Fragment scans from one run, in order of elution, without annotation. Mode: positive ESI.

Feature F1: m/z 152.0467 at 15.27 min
{69.9941, 3%}
{78.9995, 21%}
{88.0048, 100%}
{91.0091, 4%}
{97.0100, 13%}
{100.0144, 7%}
{111.0205, 68%}
{115.9643, 13%}
{133.9747, 8%}
{138.9800, 10%}

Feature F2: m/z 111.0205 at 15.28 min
{70.0657, 3%}
{77.9991, 3%}
{78.9995, 45%}
{88.0047, 100%}
{97.0099, 10%}

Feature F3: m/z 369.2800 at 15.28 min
{54.9434, 13%}
{57.0705, 19%}
{77.0059, 36%}
{95.0164, 55%}
{118.0319, 19%}
{126.9306, 16%}
{130.9013, 18%}
{180.1095, 17%}
{192.9839, 16%}
{229.0043, 20%}
{328.0815, 48%}
{349.2767, 100%}
{349.7782, 58%}
{349.8506, 16%}
{360.7839, 24%}
{361.2870, 26%}

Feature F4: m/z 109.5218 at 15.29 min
{65.9929, 4%}
{68.9941, 4%}
{74.9981, 3%}
{77.0016, 4%}
{77.9994, 100%}
{86.0069, 4%}
{87.0046, 92%}
{89.0088, 5%}

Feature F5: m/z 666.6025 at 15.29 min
{121.0138, 4%}
{137.0085, 20%}
{153.0034, 42%}
{155.0191, 21%}
{171.0139, 100%}
{178.0350, 3%}
{194.0300, 7%}
{389.2894, 4%}
{391.3057, 34%}
{414.3221, 4%}
{625.5753, 3%}
{643.5873, 30%}

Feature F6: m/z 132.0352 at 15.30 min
{78.9995, 27%}
{79.9972, 13%}
{88.0048, 100%}
{89.0025, 75%}
{97.0099, 11%}
{98.0077, 11%}
{100.0145, 5%}
{109.0319, 9%}
{111.0204, 10%}
{112.0183, 4%}
{115.9644, 16%}
{117.9598, 6%}

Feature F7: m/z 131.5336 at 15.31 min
{78.9996, 34%}
{88.0048, 100%}
{93.0025, 4%}
{97.0099, 7%}
{111.0205, 4%}
{115.9643, 18%}

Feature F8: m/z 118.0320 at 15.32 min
{77.0059, 73%}
{95.0164, 100%}
{118.0321, 17%}

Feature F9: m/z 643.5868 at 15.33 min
{121.0138, 6%}
{137.0084, 22%}
{153.0034, 51%}
{155.0190, 26%}
{171.0139, 100%}
{178.0351, 3%}
{194.0301, 8%}
{391.3055, 30%}
{625.5766, 3%}
{643.5875, 36%}

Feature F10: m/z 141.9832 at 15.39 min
{59.9309, 11%}
{100.9572, 9%}
{118.9676, 100%}
{141.9834, 18%}

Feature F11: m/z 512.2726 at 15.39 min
{82.9413, 4%}
{89.0601, 15%}
{102.1123, 5%}
{162.9686, 4%}
{166.9454, 13%}
{176.9298, 8%}
{177.1118, 6%}
{194.9407, 96%}
{212.9508, 28%}
{217.9566, 100%}
{219.9843, 7%}
{235.9662, 15%}
{258.9830, 11%}
{289.8157, 5%}
{297.9200, 4%}
{327.1993, 11%}
{340.2346, 4%}
{423.3378, 5%}

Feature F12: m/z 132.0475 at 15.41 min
{78.9995, 17%}
{79.9972, 19%}
{88.0047, 100%}
{89.0025, 98%}
{97.0100, 14%}
{98.0076, 14%}
{100.0145, 5%}
{109.0317, 10%}
{111.0205, 10%}
{112.0181, 10%}
{115.9642, 15%}
{116.9718, 4%}
{117.9597, 11%}

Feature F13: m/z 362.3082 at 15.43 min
{55.9446, 4%}
{64.0476, 4%}
{77.0059, 37%}
{81.0703, 6%}
{81.9264, 4%}
{95.0164, 36%}
{118.0320, 5%}
{154.1851, 5%}
{198.1820, 6%}
{205.7947, 4%}
{215.9952, 8%}
{216.0071, 11%}
{249.2575, 6%}
{321.2390, 14%}
{327.2711, 100%}

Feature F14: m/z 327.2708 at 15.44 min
{69.0705, 3%}
{77.0059, 100%}
{81.0704, 4%}
{83.0861, 3%}
{95.0164, 78%}
{95.0860, 3%}
{97.1016, 3%}
{118.0321, 10%}
{309.2607, 9%}
{327.2710, 81%}

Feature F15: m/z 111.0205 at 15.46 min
{70.0656, 5%}
{78.9995, 25%}
{88.0048, 100%}
{97.0100, 7%}

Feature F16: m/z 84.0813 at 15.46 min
{56.0501, 100%}
{57.0535, 35%}
{73.0008, 10%}
{84.0813, 11%}

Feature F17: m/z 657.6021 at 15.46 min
{91.0152, 3%}
{135.0291, 18%}
{137.0085, 5%}
{140.0884, 4%}
{151.0240, 48%}
{153.0034, 12%}
{153.0398, 41%}
{167.0188, 48%}
{169.0347, 54%}
{171.0140, 19%}
{185.0296, 58%}
{320.3517, 4%}
{387.3115, 5%}
{405.2920, 5%}
{405.3214, 76%}
{422.6870, 4%}
{639.5917, 13%}
{657.6031, 100%}

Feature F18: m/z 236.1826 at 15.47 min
{61.0110, 4%}
{64.0442, 3%}
{67.0549, 4%}
{75.0267, 24%}
{77.0423, 5%}
{91.0575, 3%}
{93.0371, 31%}
{99.0629, 27%}
{116.0530, 6%}
{117.0733, 100%}
{135.0835, 14%}
{140.0890, 15%}
{145.1043, 78%}
{168.1202, 9%}
{195.1563, 7%}
{210.1816, 4%}
{213.1667, 49%}
{236.1832, 14%}

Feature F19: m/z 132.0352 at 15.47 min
{78.9995, 25%}
{79.9972, 15%}
{88.0047, 100%}
{89.0025, 68%}
{91.0090, 4%}
{97.0098, 12%}
{98.0076, 9%}
{100.0110, 3%}
{100.0143, 6%}
{109.0318, 9%}
{111.0207, 8%}
{112.0183, 5%}
{115.9643, 13%}
{116.9724, 4%}
{117.9597, 7%}

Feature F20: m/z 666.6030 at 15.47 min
{121.0138, 4%}
{137.0085, 18%}
{153.0034, 43%}
{155.0191, 24%}
{171.0139, 100%}
{178.0351, 4%}
{194.0300, 8%}
{389.2898, 4%}
{391.3057, 31%}
{414.3215, 5%}
{643.5873, 29%}

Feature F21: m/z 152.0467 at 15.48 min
{69.9942, 4%}
{78.9995, 24%}
{88.0048, 100%}
{91.0089, 3%}
{97.0100, 12%}
{100.0143, 8%}
{111.0205, 71%}
{115.9643, 12%}
{133.9747, 9%}
{138.9800, 9%}

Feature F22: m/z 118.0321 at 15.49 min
{77.0059, 75%}
{95.0164, 100%}
{118.0321, 17%}

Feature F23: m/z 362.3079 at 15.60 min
{59.9548, 3%}
{77.0059, 27%}
{83.0862, 5%}
{95.0163, 30%}
{161.1703, 3%}
{262.7808, 3%}
{286.0763, 4%}
{309.2598, 6%}
{321.2409, 16%}
{327.2707, 100%}
{339.2390, 4%}

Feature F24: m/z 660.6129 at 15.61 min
{104.0654, 5%}
{113.8548, 5%}
{121.0136, 11%}
{137.0085, 28%}
{153.0034, 54%}
{155.0190, 18%}
{171.0138, 100%}
{178.0351, 8%}
{269.9508, 5%}
{334.8167, 5%}
{391.3065, 35%}
{414.3213, 5%}
{448.4165, 5%}
{504.2011, 5%}
{625.5757, 14%}
{643.5390, 6%}
{643.5871, 72%}
{660.6056, 8%}

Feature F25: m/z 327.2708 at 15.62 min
{77.0059, 100%}
{83.0861, 3%}
{95.0163, 69%}
{97.1015, 4%}
{118.0321, 8%}
{147.0834, 3%}
{309.2605, 9%}
{327.2710, 81%}

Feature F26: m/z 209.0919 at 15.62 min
{72.0450, 81%}
{73.0484, 28%}
{96.9957, 7%}
{117.9601, 5%}
{120.0477, 17%}
{121.0472, 20%}
{121.0513, 8%}
{127.9566, 5%}
{138.0578, 14%}
{139.0574, 11%}
{139.0625, 6%}
{145.9668, 6%}
{147.0672, 3%}
{163.9774, 3%}
{174.0774, 49%}
{192.0691, 4%}
{192.0871, 24%}
{193.0717, 100%}

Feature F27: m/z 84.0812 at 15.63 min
{56.0501, 100%}
{57.0535, 36%}
{75.0595, 6%}
{84.0813, 15%}

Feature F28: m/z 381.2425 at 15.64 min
{84.9663, 2%}
{95.0162, 2%}
{224.0315, 2%}
{261.1121, 10%}
{309.2245, 1%}
{349.2759, 3%}
{363.2322, 2%}
{378.2165, 1%}
{381.2424, 100%}

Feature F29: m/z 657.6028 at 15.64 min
{135.0291, 19%}
{137.0085, 6%}
{144.9579, 3%}
{151.0242, 36%}
{153.0034, 5%}
{153.0398, 37%}
{167.0190, 38%}
{169.0346, 62%}
{171.0142, 10%}
{185.0296, 57%}
{199.8737, 3%}
{359.7983, 4%}
{405.3215, 62%}
{435.4554, 3%}
{470.9525, 3%}
{618.8976, 3%}
{639.5941, 11%}
{657.6031, 100%}

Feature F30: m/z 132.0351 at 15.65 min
{78.9995, 19%}
{79.9973, 12%}
{88.0048, 100%}
{89.0025, 64%}
{91.0091, 6%}
{97.0100, 16%}
{98.0076, 8%}
{100.0142, 8%}
{109.0319, 8%}
{111.0205, 10%}
{112.0183, 8%}
{115.9643, 16%}
{117.9597, 8%}

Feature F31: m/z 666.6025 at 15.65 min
{121.0138, 4%}
{137.0085, 18%}
{153.0034, 42%}
{155.0190, 23%}
{171.0139, 100%}
{178.0350, 4%}
{194.0300, 8%}
{389.2903, 3%}
{391.3056, 33%}
{414.3215, 4%}
{643.5872, 30%}

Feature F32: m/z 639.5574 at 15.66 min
{137.0084, 10%}
{151.0240, 4%}
{153.0034, 37%}
{155.0191, 16%}
{169.0347, 3%}
{171.0139, 100%}
{189.0766, 4%}
{194.0302, 8%}
{389.2903, 3%}
{405.2863, 6%}
{405.3199, 3%}
{407.3000, 17%}
{639.5552, 44%}

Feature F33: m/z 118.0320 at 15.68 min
{77.0059, 58%}
{95.0164, 100%}
{118.0321, 21%}

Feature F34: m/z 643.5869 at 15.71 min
{121.0138, 3%}
{137.0085, 15%}
{153.0034, 38%}
{155.0191, 24%}
{171.0138, 100%}
{194.0299, 8%}
{389.2899, 4%}
{391.3057, 31%}
{625.5755, 4%}
{643.5868, 35%}

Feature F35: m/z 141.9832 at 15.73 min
{59.9309, 11%}
{100.9573, 10%}
{112.0872, 4%}
{118.9676, 100%}
{124.0869, 4%}
{141.9833, 18%}

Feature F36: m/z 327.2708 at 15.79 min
{69.0705, 3%}
{77.0059, 100%}
{95.0163, 63%}
{97.1015, 3%}
{118.0320, 7%}
{309.2606, 9%}
{327.2710, 73%}

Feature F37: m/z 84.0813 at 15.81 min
{56.0502, 100%}
{57.0535, 55%}
{84.0812, 11%}

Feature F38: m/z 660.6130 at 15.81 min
{121.0136, 4%}
{137.0086, 20%}
{153.0033, 50%}
{155.0191, 24%}
{165.9767, 4%}
{171.0138, 100%}
{178.0348, 6%}
{194.0299, 6%}
{233.1748, 4%}
{389.2905, 6%}
{391.3052, 36%}
{494.1689, 4%}
{625.5793, 5%}
{627.3116, 4%}
{643.5867, 77%}
{657.5445, 3%}

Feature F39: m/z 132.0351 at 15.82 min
{78.9996, 18%}
{79.9972, 10%}
{88.0048, 100%}
{89.0025, 65%}
{97.0100, 18%}
{98.0076, 7%}
{100.0142, 6%}
{109.0319, 4%}
{111.0205, 10%}
{112.0185, 8%}
{115.9644, 13%}
{116.9721, 4%}
{117.9597, 8%}

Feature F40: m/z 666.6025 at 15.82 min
{121.0137, 4%}
{137.0084, 19%}
{153.0034, 42%}
{155.0190, 22%}
{171.0138, 100%}
{178.0350, 4%}
{194.0299, 8%}
{389.2896, 4%}
{391.3055, 30%}
{414.3217, 4%}
{643.5869, 28%}

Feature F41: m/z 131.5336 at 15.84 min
{78.9996, 22%}
{88.0048, 100%}
{97.0099, 7%}
{111.0206, 5%}
{115.9644, 14%}

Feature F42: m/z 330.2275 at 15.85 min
{77.0061, 3%}
{79.0028, 4%}
{95.0165, 3%}
{97.0132, 5%}
{121.0136, 9%}
{137.0084, 19%}
{153.0034, 49%}
{155.0190, 21%}
{171.0139, 100%}
{178.0353, 4%}
{194.0300, 9%}
{221.1023, 22%}
{223.1177, 24%}
{239.1128, 54%}
{246.1336, 6%}
{262.1283, 7%}
{289.2012, 13%}
{307.2117, 49%}

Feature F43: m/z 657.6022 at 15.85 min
{135.0292, 11%}
{137.0083, 4%}
{151.0241, 36%}
{153.0035, 3%}
{153.0398, 37%}
{155.0187, 4%}
{167.0189, 39%}
{169.0346, 56%}
{171.0139, 14%}
{185.0295, 58%}
{215.1031, 2%}
{216.7969, 4%}
{387.3104, 3%}
{405.3212, 67%}
{407.3011, 3%}
{455.9574, 2%}
{639.5927, 11%}
{657.6031, 100%}

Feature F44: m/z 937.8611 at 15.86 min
{179.0009, 6%}
{180.9802, 6%}
{194.9958, 17%}
{196.9752, 8%}
{197.0116, 26%}
{198.9908, 14%}
{210.9908, 17%}
{213.0064, 35%}
{214.9856, 41%}
{229.0015, 87%}
{230.9805, 7%}
{232.9963, 6%}
{236.0226, 3%}
{247.0118, 10%}
{252.0172, 6%}
{435.2778, 5%}
{449.2932, 5%}
{937.8614, 100%}

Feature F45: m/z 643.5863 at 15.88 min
{121.0137, 4%}
{137.0085, 13%}
{153.0035, 41%}
{155.0191, 21%}
{171.0139, 100%}
{178.0353, 4%}
{194.0298, 7%}
{389.2906, 3%}
{391.3057, 30%}
{414.3216, 4%}
{625.5792, 3%}
{643.5873, 35%}

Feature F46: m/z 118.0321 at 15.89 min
{77.0059, 51%}
{95.0164, 100%}
{118.0322, 22%}

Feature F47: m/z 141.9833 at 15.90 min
{59.9310, 10%}
{100.9572, 12%}
{112.0873, 8%}
{118.9676, 100%}
{128.9633, 4%}
{141.9834, 19%}

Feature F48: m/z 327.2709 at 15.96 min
{69.0705, 3%}
{77.0059, 91%}
{81.0704, 5%}
{83.0862, 3%}
{89.0602, 8%}
{95.0164, 100%}
{95.0860, 3%}
{97.1015, 3%}
{117.0368, 3%}
{118.0322, 14%}
{133.0860, 5%}
{173.0991, 4%}
{249.2574, 4%}
{309.2606, 9%}
{327.2711, 63%}

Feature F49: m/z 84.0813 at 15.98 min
{56.0502, 100%}
{57.0535, 47%}
{58.9461, 7%}
{84.0813, 12%}

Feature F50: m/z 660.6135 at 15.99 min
{121.0136, 9%}
{137.0085, 22%}
{153.0035, 51%}
{155.0192, 20%}
{162.0395, 4%}
{171.0139, 100%}
{194.0296, 4%}
{389.2905, 5%}
{391.3058, 36%}
{441.3489, 3%}
{457.3692, 3%}
{477.7528, 3%}
{511.1963, 3%}
{564.8688, 4%}
{625.5767, 9%}
{643.5875, 89%}
{660.6042, 7%}

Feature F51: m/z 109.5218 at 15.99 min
{72.9377, 4%}
{77.9994, 100%}
{87.0046, 99%}

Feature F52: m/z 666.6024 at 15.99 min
{137.0085, 15%}
{153.0034, 40%}
{155.0190, 23%}
{171.0138, 100%}
{178.0350, 4%}
{194.0299, 8%}
{389.2896, 3%}
{391.3055, 28%}
{414.3215, 3%}
{643.5870, 25%}

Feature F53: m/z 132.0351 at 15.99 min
{78.9995, 23%}
{79.9972, 14%}
{88.0048, 100%}
{89.0025, 82%}
{91.0092, 4%}
{97.0100, 14%}
{98.0077, 12%}
{100.0145, 8%}
{109.0316, 3%}
{111.0208, 8%}
{112.0182, 8%}
{115.9643, 16%}
{117.9599, 7%}
{118.9676, 3%}

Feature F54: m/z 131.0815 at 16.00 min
{78.9995, 24%}
{88.0048, 100%}
{97.0100, 12%}
{111.0206, 11%}
{115.9644, 13%}

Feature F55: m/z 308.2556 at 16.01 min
{60.9087, 3%}
{80.0597, 3%}
{139.9883, 5%}
{142.9124, 3%}
{157.1535, 3%}
{202.8952, 4%}
{218.1991, 4%}
{218.2103, 4%}
{220.9061, 4%}
{284.7249, 4%}
{308.2554, 100%}

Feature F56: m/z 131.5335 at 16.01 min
{78.9997, 12%}
{88.0048, 100%}
{97.0100, 15%}
{111.0204, 5%}
{115.9643, 11%}

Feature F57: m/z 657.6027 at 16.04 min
{135.0293, 20%}
{137.0086, 6%}
{151.0242, 38%}
{153.0035, 9%}
{153.0398, 35%}
{155.0190, 3%}
{167.0190, 41%}
{169.0346, 48%}
{171.0139, 14%}
{185.0296, 50%}
{387.3107, 4%}
{403.3068, 3%}
{405.3214, 66%}
{407.3028, 2%}
{639.5916, 12%}
{657.6031, 100%}

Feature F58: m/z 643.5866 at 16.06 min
{137.0085, 14%}
{153.0034, 37%}
{155.0190, 25%}
{171.0139, 100%}
{178.0348, 4%}
{194.0299, 7%}
{391.3055, 30%}
{414.3215, 6%}
{643.5872, 32%}

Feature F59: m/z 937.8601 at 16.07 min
{179.0010, 3%}
{180.9803, 6%}
{194.9960, 13%}
{196.9751, 8%}
{197.0116, 22%}
{198.9908, 13%}
{210.9906, 14%}
{213.0064, 35%}
{214.9856, 40%}
{229.0014, 82%}
{230.9805, 6%}
{232.9965, 4%}
{238.0018, 3%}
{247.0119, 9%}
{252.0172, 6%}
{435.2778, 7%}
{449.2929, 5%}
{937.8611, 100%}

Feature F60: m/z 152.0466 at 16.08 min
{69.9941, 4%}
{78.9995, 24%}
{88.0047, 100%}
{91.0090, 4%}
{97.0099, 12%}
{100.0143, 8%}
{111.0205, 69%}
{115.9642, 12%}
{133.9746, 8%}
{138.9800, 9%}

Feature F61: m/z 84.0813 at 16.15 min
{53.0030, 6%}
{56.0502, 100%}
{57.0535, 71%}
{84.0813, 10%}

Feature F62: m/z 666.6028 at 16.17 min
{137.0084, 14%}
{153.0033, 38%}
{155.0190, 22%}
{171.0138, 100%}
{178.0349, 4%}
{194.0299, 8%}
{389.2896, 3%}
{391.3055, 27%}
{414.3214, 4%}
{643.5869, 24%}

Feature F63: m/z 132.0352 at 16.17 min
{78.9995, 17%}
{79.9973, 14%}
{88.0048, 100%}
{89.0025, 77%}
{91.0092, 4%}
{97.0100, 10%}
{98.0076, 8%}
{100.0142, 4%}
{111.0205, 7%}
{112.0183, 7%}
{115.9644, 15%}
{116.9722, 6%}
{117.9598, 12%}

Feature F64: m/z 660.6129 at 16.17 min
{121.0140, 6%}
{137.0086, 21%}
{153.0034, 48%}
{155.0190, 21%}
{171.0139, 100%}
{194.0305, 8%}
{387.3491, 3%}
{389.2908, 4%}
{391.3060, 37%}
{625.5774, 5%}
{643.5873, 86%}
{660.6086, 10%}

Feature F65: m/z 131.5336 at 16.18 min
{69.9693, 4%}
{74.0405, 3%}
{78.9996, 27%}
{88.0047, 100%}
{97.0099, 10%}
{111.0206, 9%}
{115.9642, 12%}
{116.9719, 4%}

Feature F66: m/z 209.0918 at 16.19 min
{72.0450, 72%}
{73.0483, 27%}
{78.9853, 4%}
{79.9848, 4%}
{96.9955, 10%}
{97.9951, 7%}
{120.0478, 14%}
{121.0470, 17%}
{121.0517, 13%}
{138.0581, 14%}
{139.0570, 16%}
{145.9665, 3%}
{165.0778, 5%}
{174.0769, 45%}
{192.0686, 6%}
{192.0869, 20%}
{193.0718, 100%}

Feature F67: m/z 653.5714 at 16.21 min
{137.0085, 4%}
{151.0241, 5%}
{153.0035, 7%}
{155.0189, 2%}
{167.0190, 21%}
{169.0345, 10%}
{171.0139, 13%}
{185.0297, 36%}
{205.0699, 1%}
{229.8693, 1%}
{237.7532, 1%}
{358.1339, 1%}
{359.0644, 1%}
{419.2994, 2%}
{494.5152, 1%}
{573.8349, 1%}
{574.8095, 1%}
{653.5717, 100%}

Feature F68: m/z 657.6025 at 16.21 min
{135.0293, 16%}
{137.0085, 6%}
{151.0241, 41%}
{153.0034, 7%}
{153.0399, 43%}
{155.0192, 4%}
{167.0190, 48%}
{169.0346, 64%}
{171.0138, 18%}
{185.0296, 63%}
{387.3108, 3%}
{403.3065, 4%}
{405.3213, 75%}
{639.5927, 11%}
{657.6032, 100%}

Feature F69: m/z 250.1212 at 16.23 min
{57.0706, 5%}
{72.0452, 4%}
{78.9856, 4%}
{120.8511, 4%}
{164.0737, 7%}
{171.9139, 3%}
{191.0848, 11%}
{192.0686, 100%}
{201.8954, 3%}
{208.9438, 4%}
{222.1264, 6%}
{227.0222, 5%}
{232.1110, 4%}
{233.0950, 9%}
{250.1213, 50%}

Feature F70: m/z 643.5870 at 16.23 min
{121.0137, 6%}
{137.0085, 22%}
{153.0034, 43%}
{155.0191, 23%}
{171.0139, 100%}
{178.0350, 4%}
{194.0299, 7%}
{389.2900, 3%}
{391.3057, 33%}
{407.3008, 3%}
{414.3215, 4%}
{625.5734, 4%}
{643.5872, 36%}

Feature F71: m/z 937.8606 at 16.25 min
{179.0010, 7%}
{180.9802, 7%}
{194.9958, 14%}
{196.9752, 9%}
{197.0115, 25%}
{198.9907, 16%}
{210.9906, 17%}
{213.0063, 36%}
{214.9856, 44%}
{229.0013, 93%}
{230.9805, 8%}
{232.9961, 6%}
{236.0225, 4%}
{247.0117, 9%}
{252.0173, 6%}
{435.2775, 7%}
{449.2929, 4%}
{937.8607, 100%}

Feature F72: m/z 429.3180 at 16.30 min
{165.0913, 1%}
{169.1202, 1%}
{171.0054, 2%}
{189.0158, 7%}
{301.1408, 11%}
{317.1360, 3%}
{397.2931, 1%}
{429.3180, 100%}

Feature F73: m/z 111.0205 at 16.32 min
{60.9352, 4%}
{66.8933, 3%}
{67.8926, 3%}
{70.0658, 11%}
{77.9994, 5%}
{78.9996, 29%}
{87.0955, 3%}
{88.0048, 100%}
{94.0655, 4%}
{97.0099, 5%}
{109.0993, 4%}

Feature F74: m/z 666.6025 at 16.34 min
{121.0137, 5%}
{137.0085, 18%}
{153.0034, 43%}
{155.0190, 24%}
{171.0139, 100%}
{178.0349, 4%}
{194.0299, 9%}
{389.2896, 4%}
{391.3056, 33%}
{414.3214, 5%}
{643.5870, 28%}

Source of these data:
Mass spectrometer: Q Exactive
Method: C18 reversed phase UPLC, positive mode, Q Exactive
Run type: blank
Data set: Massive Cotton pos gutcontent faeces
